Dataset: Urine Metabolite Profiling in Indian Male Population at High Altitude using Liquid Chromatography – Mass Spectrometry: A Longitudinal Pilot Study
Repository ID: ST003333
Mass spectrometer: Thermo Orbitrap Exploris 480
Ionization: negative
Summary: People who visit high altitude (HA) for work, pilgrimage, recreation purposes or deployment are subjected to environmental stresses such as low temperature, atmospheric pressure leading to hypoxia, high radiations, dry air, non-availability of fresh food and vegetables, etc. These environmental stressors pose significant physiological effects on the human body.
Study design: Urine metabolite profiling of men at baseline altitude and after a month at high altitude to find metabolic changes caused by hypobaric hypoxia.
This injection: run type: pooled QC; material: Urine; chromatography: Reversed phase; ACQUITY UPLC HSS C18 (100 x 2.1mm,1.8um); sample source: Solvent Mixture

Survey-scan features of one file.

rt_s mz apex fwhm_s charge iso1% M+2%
350 243.1341 1.8e8 4 1 12 -
350 359.1334 8.9e7 5 1 20 2
351 371.1332 4.0e7 6 1 21 3
352 259.0272 2.5e7 8 1 11 6
353 192.0659 2.3e7 5 1 12 -
353 127.0761 2.1e7 4 - - -
354 201.1125 3.5e8 5 1 11 1
354 182.0816 2.2e7 4 1 7 -
354 361.1490 1.8e7 7 1 22 -
355 259.1177 8.1e7 5 1 14 -
355 187.0064 2.7e7 7 - - -
356 171.0656 6.2e7 7 1 9 -
356 127.0761 4.0e7 5 1 7 -
356 371.0969 3.8e7 8 1 18 -
356 341.1228 3.6e7 5 1 17 -
356 443.1905 2.9e7 5 1 21 -
356 225.1124 2.0e7 7 1 13 -
356 335.1336 2.0e7 6 1 15 -
357 264.0867 1.4e8 5 1 15 -
357 242.0119 7.3e7 6 1 10 5
357 239.0915 4.5e7 4 1 15 -
359 215.0917 8.2e7 5 1 12 -
359 350.0867 7.6e7 5 1 17 -
359 199.0968 5.7e7 5 1 11 -
359 170.0816 3.4e7 5 1 8 -
359 445.2062 2.4e7 5 1 21 -
361 289.0377 6.7e7 7 1 12 4
361 271.0272 3.7e7 5 1 11 -
362 336.0713 7.4e7 4 1 15 -
362 193.0347 3.9e7 4 1 6 -
362 501.1959 3.4e7 4 1 21 3
362 673.1501 2.6e7 4 - - -
362 375.1282 2.0e7 6 1 17 -
363 194.0451 1.9e8 4 1 10 -
363 345.1541 7.1e7 5 1 17 2
363 150.0556 4.5e7 5 1 8 -
363 184.0973 3.6e7 5 1 10 -
363 373.1125 2.4e7 12 1 18 -
363 416.1368 2.2e7 5 - - -
365 189.0021 5.4e7 3 1 16 -
365 245.0479 4.4e7 7 1 11 6
365 238.1076 2.1e7 5 1 14 -
366 197.8071 2.2e7 9 - - -
366 361.1126 2.0e7 7 1 16 -
366 195.8100 1.8e7 9 - - -
367 178.0503 7.6e7 5 - - -
367 538.1004 5.2e7 4 1 32 -
368 187.0063 2.6e9 12 1 8 4
368 107.0500 4.1e7 5 1 9 -
368 188.0059 1.8e7 13 - - -
370 203.0012 2.4e7 8 - - -
371 283.0813 9.4e7 4 1 15 -
371 217.1073 7.0e7 4 1 10 -
371 187.0016 2.9e7 9 - - -
372 547.1472 3.0e7 6 1 26 -
372 187.0021 2.7e7 12 - - -
374 499.1802 2.5e7 5 1 25 4
374 710.2277 1.9e7 5 1 39 -
375 350.0867 4.4e8 4 1 18 2
375 701.1810 3.2e8 4 1 35 9
375 538.1004 2.0e8 5 1 26 5
375 193.0346 4.4e7 5 1 7 -
376 173.0813 1.4e8 5 1 10 -
376 238.0170 4.6e7 6 1 12 4
377 606.2283 8.2e7 5 1 34 -
377 178.0503 6.7e7 8 - - -
377 373.1125 4.8e7 6 1 15 -
377 281.1132 3.1e7 4 1 16 -
377 511.2753 2.8e7 4 - - -
377 445.2062 2.7e7 6 1 27 -
377 443.1473 2.4e7 5 1 24 -
378 255.1340 4.2e8 5 1 14 1
378 287.1489 1.9e7 5 - - -
378 145.0614 1.9e7 5 - - -
380 459.1854 8.0e7 5 1 21 -
380 178.0503 7.2e7 40 - - -
380 219.1229 3.2e7 7 1 10 -
380 363.1282 2.7e7 9 1 17 -
380 245.0479 2.1e7 6 - - -
380 647.1993 1.8e7 4 1 33 -
381 264.0867 1.8e7 4 - - -
382 359.1333 1.2e8 6 1 18 2
383 192.0659 6.4e7 4 1 11 -
384 201.1124 3.2e7 4 1 12 -
384 175.0969 2.0e7 4 - - -
385 185.0813 1.7e8 4 1 9 -
386 379.1594 3.0e8 4 1 17 2
386 567.1732 5.3e7 4 1 26 -
387 375.1282 1.8e8 4 1 17 2
387 373.1125 1.1e8 4 1 16 -
387 267.1340 8.8e7 6 1 11 -
387 569.1313 8.5e7 5 1 27 3
388 629.1523 1.1e8 5 1 33 5
388 599.1419 7.1e7 6 1 26 -
388 403.1593 4.3e7 12 1 18 -
389 217.1073 1.3e8 5 1 11 -
389 363.0741 4.7e7 4 1 17 -
390 204.0658 3.3e7 4 - - -
390 445.2062 2.7e7 4 1 20 -
390 341.1228 2.6e7 5 1 18 -
391 439.1593 4.2e7 7 1 24 4
391 446.1110 2.1e7 5 1 19 -
391 285.1333 2.0e7 7 1 12 -
392 283.1540 1.0e8 5 1 16 -
392 209.0447 4.4e7 5 - - -
392 211.0604 2.6e7 4 - - -
392 271.0635 1.9e7 5 1 13 -
393 269.1497 2.6e7 4 - - -
393 507.1886 2.6e7 4 1 21 -
393 212.0015 2.0e7 7 1 9 -
394 361.1490 1.5e8 6 1 18 2
394 265.1183 5.4e7 4 1 17 -
394 363.1646 3.2e7 13 1 19 -
395 257.1497 9.4e7 4 1 14 -
395 276.0901 5.8e7 6 1 12 5
395 445.1809 3.4e7 8 1 19 -
395 385.1852 1.9e7 4 1 19 -
396 185.0813 6.3e7 7 1 10 -
396 297.1333 3.6e7 4 1 13 -
397 197.0812 1.3e8 5 1 10 -
397 383.1696 3.1e7 5 1 18 -
397 289.0377 2.0e7 4 - - -
397 259.0272 2.0e7 5 - - -
397 383.1333 1.9e7 12 - - -
397 153.0916 1.8e7 4 - - -
398 459.1491 1.6e8 5 1 25 4
398 243.1229 4.4e7 5 1 11 -
398 195.0656 1.9e7 5 1 11 -
398 231.1229 1.9e7 6 - - -
398 296.0951 1.8e7 5 1 15 -
399 335.1336 4.5e7 4 1 20 -
399 443.1905 3.1e7 8 1 21 5
399 447.1856 1.9e7 13 1 20 -
399 289.1646 1.9e7 4 - - -
400 248.0952 9.8e7 5 1 11 4
400 429.2113 2.8e7 7 1 23 -
400 377.1438 2.1e7 7 1 14 -
401 245.0480 4.9e8 5 1 11 5
401 425.1437 1.3e8 4 1 23 -
401 245.0921 7.8e7 4 1 14 -
401 489.1753 4.9e7 4 1 32 -
401 457.1334 3.7e7 5 1 23 -
401 519.1852 1.8e7 4 - - -
402 243.0766 2.8e8 4 1 14 -
402 485.1646 1.4e8 4 1 25 3
402 345.1541 1.3e8 8 1 17 -
402 449.2011 8.9e7 8 1 22 3
402 204.0658 7.4e7 5 - - -
402 375.1646 3.1e7 16 1 18 -
402 215.0011 1.9e7 5 - - -
402 589.2382 1.8e7 4 - - -
403 439.1593 1.1e8 4 1 21 -
403 399.1281 5.3e7 5 1 20 -
403 683.2433 1.9e7 3 - - -
404 543.2791 5.1e7 4 1 27 -
404 241.1073 4.7e7 5 1 20 -
404 513.2322 1.9e7 5 - - -
404 385.1850 1.8e7 7 - - -
405 405.1750 6.6e8 4 1 20 3
405 811.3577 4.5e7 4 1 45 -
405 389.1438 3.7e7 7 1 23 -
405 433.2061 2.1e7 8 1 23 -
406 453.1385 6.6e7 6 1 25 63
406 631.3062 2.2e7 3 - - -
407 269.1496 1.7e9 4 1 15 -
407 539.3066 4.9e8 4 1 27 5
407 187.0969 3.3e8 5 1 9 -
407 655.3246 1.1e8 4 1 35 12
407 615.3111 8.0e7 4 1 39 -
407 395.1155 5.7e7 4 1 17 -
407 237.1236 3.0e7 4 - - -
407 245.1385 2.9e7 5 - - -
407 307.1322 2.7e7 4 - - -
407 455.1538 2.6e7 4 1 22 -
407 655.3062 2.0e7 4 1 32 -
407 695.3373 1.9e7 4 - - -
407 695.3011 1.9e7 4 - - -
408 385.1674 8.5e7 6 1 20 -
408 414.1939 3.4e7 4 - - -
409 377.1802 5.3e7 5 1 17 -
409 709.3166 3.8e7 4 1 42 -
409 400.1419 1.9e7 5 - - -
410 355.1021 8.0e7 5 1 14 -
410 199.0063 5.3e7 5 1 9 -
410 201.0219 3.5e7 7 1 7 -
410 724.3527 3.1e7 3 - - -
410 441.1749 1.8e7 15 1 34 -
411 439.1593 3.4e8 4 1 22 4
411 541.2635 9.7e7 6 1 29 5
411 879.3260 5.9e7 4 1 44 -
411 981.4300 3.0e7 4 1 55 19
411 795.2691 2.6e7 4 - - -
412 243.1229 7.4e7 5 1 16 -
412 451.1229 2.5e7 4 - - -
412 334.1319 1.9e7 8 - - -
413 473.1435 8.7e7 4 1 24 -
413 387.1645 8.5e7 9 1 19 -
413 325.0918 5.4e7 5 1 16 -
413 243.0323 1.9e7 5 - - -
414 445.2062 4.7e7 5 1 22 -
